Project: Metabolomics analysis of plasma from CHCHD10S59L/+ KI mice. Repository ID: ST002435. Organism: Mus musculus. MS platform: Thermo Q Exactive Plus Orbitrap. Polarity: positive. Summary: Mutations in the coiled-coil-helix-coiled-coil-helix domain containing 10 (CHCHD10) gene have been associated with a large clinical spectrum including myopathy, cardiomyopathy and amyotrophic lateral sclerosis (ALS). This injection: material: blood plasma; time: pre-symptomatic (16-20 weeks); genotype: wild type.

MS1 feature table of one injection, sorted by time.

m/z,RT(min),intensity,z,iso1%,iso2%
786.603,8.26,4.9e5,-,-,-
530.349,8.26,3.7e5,-,-,-
788.546,8.26,3.1e5,1,56,-
72.082,8.27,1.0e6,-,-,-
448.318,8.27,7.4e5,-,-,-
660.426,8.29,1.3e6,1,40,-
100.076,8.29,4.2e5,-,-,-
744.422,8.29,2.7e5,1,38,-
636.389,8.30,1.8e6,1,34,8
728.450,8.30,4.1e5,1,44,-
820.536,8.30,2.8e5,1,51,-
650.405,8.30,6.6e5,1,47,-
704.392,8.33,8.2e5,1,37,13
700.420,8.33,3.7e5,1,42,-
688.420,8.33,1.8e6,1,38,-
83.061,8.33,1.0e6,-,-,-
744.447,8.35,5.5e5,1,41,-
280.140,8.35,3.8e5,-,-,-
125.000,8.35,3.2e5,-,-,-
678.436,8.35,1.6e6,1,40,-
184.074,8.35,1.0e6,1,7,-
662.428,8.35,9.9e5,1,44,-
686.441,8.35,6.6e5,1,41,-
760.478,8.36,4.6e5,1,41,-
675.384,8.36,4.5e5,1,34,-
678.472,8.36,5.9e5,1,35,-
262.129,8.36,3.7e5,-,-,-
658.408,8.37,1.6e6,1,35,-
674.381,8.37,1.2e6,-,-,-
187.108,8.38,3.8e5,-,-,-
730.432,8.39,4.4e5,-,-,-
622.410,8.39,3.5e5,1,41,-
799.671,8.39,4.5e5,-,-,-
809.656,8.39,3.6e5,1,53,-
664.457,8.40,4.0e5,-,-,-
530.349,8.40,2.5e5,-,-,-
758.572,8.41,1.7e6,1,44,-
760.588,8.41,1.1e6,1,49,-
786.603,8.41,7.3e5,1,52,-
296.259,8.41,6.6e5,1,19,-
788.546,8.41,4.5e5,-,-,-
790.561,8.41,4.5e5,1,46,-
784.588,8.41,3.7e5,-,-,-
674.441,8.42,1.4e6,1,43,-
836.605,8.42,4.1e5,1,45,-
325.249,8.42,2.9e5,1,19,-
114.092,8.43,4.7e5,-,-,-
787.666,8.43,4.2e5,1,36,-
785.656,8.44,1.9e6,1,45,-
674.405,8.44,1.3e6,1,40,-
716.452,8.46,4.5e5,-,-,-
692.452,8.47,1.2e6,1,40,-
703.440,8.47,4.4e5,-,-,-
827.666,8.47,3.7e5,1,55,22
718.431,8.48,1.6e6,1,41,-
708.483,8.48,3.4e5,-,-,-
783.640,8.48,1.5e6,1,51,-
702.436,8.48,1.1e6,-,-,-
566.383,8.48,8.1e5,1,35,-
682.408,8.48,2.5e5,1,39,-
662.405,8.49,1.8e6,1,39,-
303.885,8.51,4.0e5,-,-,-
106.087,8.52,1.5e6,-,-,-
672.425,8.52,5.5e5,1,42,-
748.478,8.52,2.8e5,-,-,-
700.421,8.52,2.8e5,1,49,-
102.056,8.54,8.8e5,-,-,-
86.061,8.54,5.7e5,-,-,-
580.399,8.54,3.4e5,1,30,-
704.416,8.54,1.9e6,-,-,-
74.061,8.54,1.2e6,-,-,-
757.625,8.54,4.0e5,-,-,-
708.446,8.54,3.7e5,-,-,-
705.419,8.56,7.2e5,-,-,-
648.389,8.58,1.9e6,1,35,14
750.494,8.58,4.0e5,1,43,-
732.447,8.59,1.0e6,1,42,-
808.573,8.60,1.4e6,1,46,13
698.403,8.60,4.7e5,-,-,-
734.461,8.60,4.4e5,-,-,-
714.376,8.60,4.2e5,-,-,-
522.357,8.60,2.9e5,-,-,-
644.392,8.61,3.8e5,-,-,-
830.557,8.61,3.1e5,1,55,-
660.365,8.61,3.0e5,1,40,-
788.474,8.61,2.9e5,-,-,-
86.061,8.63,5.6e5,-,-,-
836.605,8.63,2.5e5,-,-,-
636.425,8.64,9.0e5,1,37,9
661.393,8.64,3.9e5,-,-,-
668.392,8.64,2.9e5,1,42,-
684.365,8.64,2.7e5,1,40,-
83.061,8.64,1.2e6,-,-,-
660.389,8.65,1.0e6,-,-,-
590.437,8.65,7.1e5,1,22,-
678.436,8.66,1.7e6,1,38,-
589.434,8.66,1.9e6,-,-,-
719.435,8.66,4.0e5,-,-,-
520.341,8.67,2.4e5,-,-,-
718.432,8.68,9.6e5,-,-,-
624.389,8.69,6.9e5,1,33,-
729.593,8.69,6.5e5,1,45,-
674.405,8.69,4.3e5,-,-,-
731.608,8.69,2.8e5,-,-,-
84.082,8.70,6.9e5,-,-,-
680.452,8.71,9.3e5,1,36,-
548.336,8.71,3.0e5,-,-,-
652.420,8.71,3.0e5,1,36,-
525.192,8.73,1.7e6,1,27,-
650.441,8.73,9.3e5,1,35,8
648.425,8.74,7.6e5,1,40,-
633.398,8.74,4.4e5,-,-,-
758.572,8.74,2.6e5,-,-,-
708.447,8.75,3.2e5,-,-,-
634.374,8.75,1.4e6,1,34,-
632.394,8.75,1.3e6,-,-,-
524.336,8.76,5.3e5,1,28,-
296.259,8.76,5.2e5,1,19,-
325.249,8.76,3.0e5,-,-,-
552.367,8.77,1.4e6,1,30,7
722.463,8.77,8.3e5,1,39,11
694.467,8.77,2.7e5,-,-,-
127.051,8.79,2.5e5,-,-,-
725.559,8.80,4.5e5,1,42,-
622.374,8.81,4.3e5,1,36,-
741.534,8.81,3.6e5,1,48,21
494.326,8.81,8.0e5,1,30,-
610.374,8.81,6.1e5,1,34,8
125.000,8.81,3.2e5,-,-,-
660.388,8.81,3.0e5,1,34,-
608.466,8.81,3.0e5,-,-,-
676.361,8.81,2.5e5,1,45,-
184.074,8.81,1.3e6,1,6,-
739.519,8.82,2.6e5,1,45,-
808.573,8.83,8.6e5,1,49,-
723.544,8.83,2.8e5,1,46,-
720.447,8.84,6.2e5,-,-,-
744.447,8.84,4.0e5,1,37,-
618.379,8.84,2.5e5,-,-,-
118.062,8.84,9.2e5,-,-,-
550.352,8.84,2.6e5,1,33,-
660.366,8.85,5.4e5,1,36,-
624.416,8.86,9.9e5,-,-,-
72.082,8.86,6.9e5,-,-,-
644.392,8.86,5.7e5,1,36,-
831.590,8.86,2.5e5,1,27,-
689.562,8.86,2.0e6,1,41,8
690.400,8.86,3.9e5,-,-,-
215.115,8.86,3.6e5,-,-,-
718.468,8.87,4.7e5,1,43,-
628.361,8.87,5.0e5,1,29,-
644.335,8.87,4.5e5,1,36,-
652.384,8.89,2.8e5,1,37,-
624.389,8.91,9.0e5,1,38,7
650.441,8.91,4.3e5,1,38,-
658.410,8.93,9.9e5,1,39,-
675.546,8.93,8.6e5,1,42,-
680.416,8.93,8.2e5,1,44,11
622.374,8.93,9.3e5,1,31,-
664.457,8.94,7.1e5,1,39,-
666.435,8.95,8.4e5,1,39,-
356.111,8.97,3.2e5,1,19,-
524.336,8.97,6.9e5,1,28,-
634.374,8.97,2.7e5,1,40,-
580.435,8.97,3.5e5,1,30,-
604.363,8.97,2.9e5,1,43,-
186.113,8.98,5.6e5,-,-,-
302.208,8.98,3.2e5,-,-,-
88.040,8.98,3.1e5,-,-,-
475.139,8.99,1.0e6,1,21,-
416.112,8.99,3.6e5,1,21,36
632.355,8.99,3.6e5,1,30,-
106.050,9.00,1.7e6,1,4,-
60.045,9.00,6.5e5,-,-,-
666.400,9.00,7.5e5,1,35,-
762.458,9.00,4.5e5,1,49,-
648.330,9.01,2.8e5,1,42,-
280.140,9.02,2.4e5,-,-,-
692.416,9.02,1.9e6,1,40,-
325.249,9.02,7.6e5,-,-,-
296.259,9.03,9.3e5,-,-,-
758.572,9.03,6.6e5,-,-,-
760.588,9.03,4.1e5,-,-,-
282.280,9.03,3.5e5,1,21,-
280.264,9.03,2.8e5,-,-,-
530.349,9.03,2.7e5,-,-,-
786.603,9.03,2.7e5,-,-,-
341.317,9.03,2.5e5,-,-,-
706.431,9.04,7.8e5,1,40,-
618.379,9.04,5.8e5,-,-,-
606.415,9.05,4.9e5,1,36,-
803.558,9.05,9.4e5,1,44,-
664.420,9.05,8.3e5,1,40,-
344.219,9.05,7.5e5,1,19,-
155.082,9.05,3.4e5,-,-,-
648.389,9.06,7.3e5,1,35,-
704.416,9.06,4.3e5,-,-,-
616.360,9.06,2.4e5,1,46,-
83.061,9.07,1.1e6,1,6,-
596.384,9.08,1.9e6,1,16,-
